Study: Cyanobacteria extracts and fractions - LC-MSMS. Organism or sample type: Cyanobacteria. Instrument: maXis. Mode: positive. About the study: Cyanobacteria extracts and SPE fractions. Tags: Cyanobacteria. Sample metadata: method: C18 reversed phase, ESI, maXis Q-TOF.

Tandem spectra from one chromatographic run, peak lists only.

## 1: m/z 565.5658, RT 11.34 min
90.9433;6 142.9103;3 158.9405;25 226.9336;41 281.2833;13 282.2657;98 283.2708;27 284.2740;3 299.2952;22 309.3159;26 310.2994;100 311.3003;16 312.3092;4 327.3266;29 328.3303;4 562.5390;3 563.3939;3 565.5703;12

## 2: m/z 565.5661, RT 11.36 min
90.9453;5 140.0144;3 158.9397;34 159.9457;5 181.0222;3 226.9327;50 281.2826;27 282.2664;100 283.2687;16 299.2945;19 300.2942;5 309.3159;29 310.2981;80 311.2990;21 311.3534;4 327.3241;18 563.4139;3 565.5666;5

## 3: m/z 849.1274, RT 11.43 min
233.1589;7 355.0533;4 438.2804;5 525.8428;6 846.5916;4 847.5646;5 847.6211;8 849.1241;100

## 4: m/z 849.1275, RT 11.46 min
150.8979;4 158.9421;5 226.9341;4 341.0116;4 642.4326;4 846.5884;4 849.1249;100

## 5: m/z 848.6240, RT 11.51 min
175.1134;4 200.9332;3 226.9336;9 299.2795;5 394.9950;4 780.6839;4 848.6245;100

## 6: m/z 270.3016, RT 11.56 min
83.0518;4 102.0995;7 114.0999;4 132.9559;5 134.9740;3 184.1813;4 186.2012;20 187.2059;9 204.0417;6 226.2331;22 227.2408;7 268.2451;5 270.3010;100

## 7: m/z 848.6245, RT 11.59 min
226.9370;5 709.1765;5 778.5511;6 778.7003;5 846.7426;5 848.6264;100

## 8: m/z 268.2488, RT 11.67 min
132.9575;15 150.1004;12 184.1830;13 186.2014;42 224.2202;16 226.2362;100 227.2377;24 268.2462;19

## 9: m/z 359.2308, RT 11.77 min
90.9435;18 158.9424;13 222.9626;6 227.0118;5 357.1843;4 359.2306;100

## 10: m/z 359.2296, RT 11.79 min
90.9442;17 158.9372;13 357.1892;5 359.2298;100

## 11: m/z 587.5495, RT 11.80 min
64.9387;3 200.9329;3 213.0196;3 300.2832;3 587.5476;100

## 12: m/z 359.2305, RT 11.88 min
90.9432;17 158.9377;6 221.0690;4 357.1886;5 357.2550;4 359.2313;100

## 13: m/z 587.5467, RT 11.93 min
90.9411;4 158.9385;4 250.1586;4 315.1969;5 437.2088;4 519.2589;7 585.5332;5 587.5451;100

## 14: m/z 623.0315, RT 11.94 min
158.9397;7 289.9279;11 290.9121;8 331.9434;16 333.9412;13 351.9532;13 373.9590;7 393.9608;17 413.9750;11 415.9668;10 455.9836;16 475.9885;18 477.9854;27 540.0037;90 540.9881;9 558.0157;28 620.3977;7 623.0294;100

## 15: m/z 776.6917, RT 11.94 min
142.9107;5 158.9428;5 223.0445;6 226.9326;6 355.0594;8 359.0135;4 437.1865;4 641.4686;8 707.6310;4 709.6345;4 774.5644;4 776.6916;100

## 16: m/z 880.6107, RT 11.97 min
99.0475;7 117.0616;7 164.8948;6 226.9332;13 525.3608;6 563.3661;5 582.3876;5 795.5432;5 877.6497;80 878.1475;100 878.6435;48 880.6171;65

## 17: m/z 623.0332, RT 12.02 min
226.9319;13 274.9203;11 289.9259;11 331.9451;17 351.9474;14 393.9625;31 395.9710;9 413.9752;16 415.9743;15 455.9904;11 475.9931;14 477.9827;30 478.9727;9 540.0018;95 541.0048;10 558.0157;34 621.4188;11 623.0316;100

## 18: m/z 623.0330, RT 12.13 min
90.9437;4 142.9119;4 289.9309;4 291.9260;6 331.9405;8 351.9526;9 371.9600;5 393.9656;19 413.9686;7 415.9686;10 455.9825;17 457.9850;4 475.9909;17 477.9838;33 540.0026;80 541.0083;10 558.0136;26 623.0314;100

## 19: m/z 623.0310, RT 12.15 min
142.9124;6 289.9317;5 331.9421;7 351.9469;8 353.9456;6 393.9643;13 413.9669;11 415.9651;10 455.9859;18 457.9765;6 475.9883;18 477.9864;29 478.9857;5 540.0045;78 541.0079;11 558.0143;22 621.4128;6 623.0313;100

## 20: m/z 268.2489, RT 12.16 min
69.0325;10 83.0546;11 102.0994;8 148.0632;6 156.1544;9 184.1837;11 186.2010;44 209.1723;6 225.2115;7 226.2337;100 227.2382;20 268.2451;19

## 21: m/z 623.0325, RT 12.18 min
216.9053;6 269.9205;7 289.9310;5 331.9431;13 351.9488;6 353.9493;5 393.9615;25 413.9719;11 415.9651;12 455.9826;16 457.9777;4 475.9895;19 477.9857;33 540.0032;83 541.0103;11 558.0160;30 621.4258;5 623.0317;100

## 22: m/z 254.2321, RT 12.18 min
69.0332;4 72.0445;3 81.0344;6 83.0518;6 88.0406;3 95.0533;4 97.0702;5 100.0823;4 109.0711;9 114.0961;3 123.0886;3 126.1018;3 197.0602;3 210.2025;7 212.2176;100 213.2215;17 252.2178;3 254.2335;15

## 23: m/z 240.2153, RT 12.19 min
69.0343;8 72.0456;6 83.0518;11 111.0794;4 114.0984;12 123.0902;8 125.0641;6 128.1158;7 137.1041;4 196.1852;9 197.1839;5 198.2013;100 199.2044;9 240.2191;7

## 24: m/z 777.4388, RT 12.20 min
142.9126;32 164.8971;100 166.8936;4 200.9328;4 226.9330;3 244.8600;4 262.8726;91 264.8696;9 657.4841;4 777.4398;12

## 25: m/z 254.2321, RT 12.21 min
69.0334;5 71.0473;3 83.0524;10 95.0536;4 100.0817;3 109.0728;5 111.0879;4 114.0969;3 128.1157;6 156.1521;6 167.9717;3 170.1661;4 210.2036;6 211.1982;4 212.2186;100 213.0944;4 213.2217;19 254.2312;17

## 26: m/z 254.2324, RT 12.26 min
83.0514;6 97.0683;7 109.0700;3 115.9352;7 121.0513;4 128.1156;6 137.1098;3 156.1508;5 158.0863;4 196.0656;4 210.2057;4 210.8641;5 212.2189;100 213.0938;3 213.2220;13 215.8706;3 228.8821;5 254.2332;12

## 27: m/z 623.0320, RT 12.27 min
289.9289;4 290.9133;4 331.9441;7 351.9507;5 353.9449;4 393.9638;15 413.9709;11 415.9672;9 455.9839;12 457.9756;4 475.9902;16 477.9850;26 540.0031;76 541.0077;9 558.0154;26 623.0312;100

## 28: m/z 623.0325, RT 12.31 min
269.9221;4 289.9300;5 331.9450;8 333.9389;5 351.9514;5 393.9628;17 395.9595;4 413.9698;11 415.9668;13 455.9823;16 457.9781;5 475.9901;17 477.9853;27 540.0031;84 541.0079;9 558.0156;28 623.0320;100

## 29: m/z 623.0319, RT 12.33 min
125.9640;4 269.9223;4 289.9294;6 290.9137;4 331.9433;10 351.9503;7 353.9465;4 393.9640;19 413.9709;11 415.9662;12 455.9825;16 457.9774;5 475.9900;19 477.9848;36 540.0044;80 541.0067;12 558.0143;29 623.0324;100

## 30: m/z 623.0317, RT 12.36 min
289.9302;7 290.9146;4 331.9432;10 351.9503;8 353.9454;4 373.9562;4 393.9631;19 413.9714;12 415.9666;13 455.9832;19 457.9786;5 475.9893;19 477.9845;35 478.9844;4 540.0037;92 541.0071;11 558.0156;30 623.0322;100
